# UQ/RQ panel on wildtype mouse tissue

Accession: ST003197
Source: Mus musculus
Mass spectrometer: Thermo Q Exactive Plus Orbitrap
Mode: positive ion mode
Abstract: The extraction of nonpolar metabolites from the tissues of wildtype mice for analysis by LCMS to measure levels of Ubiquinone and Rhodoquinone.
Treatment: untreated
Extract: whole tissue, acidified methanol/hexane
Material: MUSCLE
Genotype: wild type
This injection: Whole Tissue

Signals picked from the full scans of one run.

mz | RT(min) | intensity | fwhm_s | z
759.584 | 4.54 | 9.9e4 | 6 | -
866.708 | 4.54 | 9.0e4 | 23 | -
673.484 | 4.54 | 8.8e4 | 39 | 1
772.604 | 4.54 | 8.7e4 | 5 | -
787.588 | 4.54 | 8.7e4 | 18 | -
715.597 | 4.54 | 8.0e4 | 3 | -
929.708 | 4.54 | 7.8e4 | 18 | -
924.754 | 4.54 | 7.7e4 | 7 | -
932.678 | 4.54 | 7.5e4 | 60 | -
813.646 | 4.54 | 7.3e4 | 4 | -
808.540 | 4.54 | 7.2e4 | 5 | 1
719.545 | 4.54 | 7.1e4 | 4 | -
773.580 | 4.54 | 7.1e4 | 6 | -
649.441 | 4.54 | 6.7e4 | 2 | -
839.665 | 4.54 | 6.2e4 | 20 | -
844.663 | 4.54 | 5.9e4 | 3 | -
624.604 | 4.55 | 8.2e4 | 6 | 1
785.580 | 4.55 | 6.9e4 | 26 | -
647.464 | 4.59 | 3.2e5 | 4 | 1
961.812 | 4.59 | 1.1e5 | 3 | 1
649.452 | 4.59 | 7.3e4 | 3 | 1
659.431 | 4.60 | 7.1e4 | 4 | -
813.628 | 4.60 | 5.9e4 | 6 | -
731.407 | 4.63 | 5.7e4 | 4 | -
916.741 | 4.64 | 6.6e4 | 3 | -
924.270 | 4.66 | 1.5e5 | 3 | 1
679.451 | 4.66 | 1.3e5 | 6 | -
623.386 | 4.67 | 7.6e5 | 2 | 1
724.505 | 4.67 | 2.4e5 | 2 | 1
939.744 | 4.67 | 1.5e5 | 48 | -
757.457 | 4.67 | 1.4e5 | 44 | -
696.474 | 4.67 | 1.4e5 | 3 | 1
879.596 | 4.67 | 9.6e4 | 50 | -
818.456 | 4.67 | 8.9e4 | 22 | -
872.732 | 4.67 | 7.7e4 | 4 | -
766.529 | 4.67 | 6.3e4 | 11 | -
750.522 | 4.68 | 6.5e5 | 6 | 1
683.498 | 4.68 | 1.4e5 | 4 | -
951.690 | 4.68 | 1.0e5 | 56 | -
923.731 | 4.68 | 1.0e5 | 10 | 1
819.598 | 4.68 | 9.5e4 | 15 | -
863.620 | 4.68 | 8.9e4 | 57 | -
649.437 | 4.68 | 8.6e4 | 6 | 1
774.563 | 4.68 | 6.6e4 | 4 | -
721.500 | 4.68 | 6.2e4 | 6 | -
945.723 | 4.68 | 6.1e4 | 7 | 1
663.455 | 4.69 | 2.7e7 | 4 | 1
680.480 | 4.69 | 8.3e6 | 4 | 1
708.511 | 4.69 | 4.6e6 | 6 | 1
685.436 | 4.69 | 3.0e6 | 4 | 1
736.543 | 4.69 | 2.0e6 | 5 | 1
701.409 | 4.69 | 2.0e6 | 4 | 1
607.392 | 4.69 | 7.7e5 | 4 | 1
762.558 | 4.69 | 3.6e5 | 5 | 1
726.460 | 4.69 | 2.8e5 | 6 | 1
732.939 | 4.69 | 2.5e5 | 2 | 1
792.603 | 4.69 | 2.4e5 | 3 | 1
807.404 | 4.69 | 2.0e5 | 4 | 1
836.571 | 4.69 | 1.9e5 | 5 | 1
663.219 | 4.69 | 1.7e5 | 4 | 1
797.375 | 4.69 | 1.5e5 | 4 | 1
663.688 | 4.69 | 1.5e5 | 4 | 1
806.404 | 4.69 | 1.4e5 | 4 | -
766.380 | 4.69 | 9.5e4 | 4 | 1
796.374 | 4.69 | 6.9e4 | 3 | -
663.756 | 4.69 | 6.6e4 | 3 | -
975.771 | 4.70 | 1.8e5 | 5 | 1
722.514 | 4.70 | 1.3e5 | 5 | 1
934.699 | 4.70 | 1.2e5 | 71 | -
775.569 | 4.70 | 1.1e5 | 15 | 1
931.681 | 4.70 | 1.1e5 | 131 | -
906.701 | 4.70 | 9.8e4 | 5 | -
834.699 | 4.70 | 7.5e4 | 6 | -
828.679 | 4.70 | 5.9e4 | 12 | -
600.612 | 4.70 | 5.8e4 | 31 | -
812.707 | 4.71 | 1.1e5 | 3 | -
814.647 | 4.71 | 8.1e4 | 42 | -
731.502 | 4.72 | 1.7e5 | 4 | -
833.591 | 4.72 | 8.6e4 | 9 | -
685.391 | 4.75 | 7.2e5 | 36 | -
615.622 | 4.75 | 1.7e5 | 38 | 1
621.444 | 4.75 | 1.3e5 | 22 | -
631.639 | 4.75 | 1.2e5 | 17 | -
905.662 | 4.75 | 1.1e5 | 110 | -
633.647 | 4.75 | 1.1e5 | 4 | -
940.754 | 4.75 | 9.4e4 | 45 | -
611.598 | 4.75 | 9.3e4 | 11 | -
898.729 | 4.75 | 8.1e4 | 8 | -
929.698 | 4.75 | 8.1e4 | 43 | -
871.703 | 4.75 | 8.0e4 | 3 | -
649.442 | 4.75 | 7.2e4 | 44 | -
967.654 | 4.75 | 6.1e4 | 6 | -
690.629 | 4.75 | 5.7e4 | 5 | 1
855.648 | 4.77 | 8.1e4 | 42 | -
646.608 | 4.81 | 1.5e5 | 6 | 1
628.603 | 4.82 | 1.6e5 | 50 | -
731.423 | 4.82 | 6.2e4 | 6 | -
629.614 | 4.82 | 6.1e4 | 12 | -
899.698 | 4.83 | 7.6e4 | 5 | -
785.567 | 4.83 | 7.2e4 | 7 | -
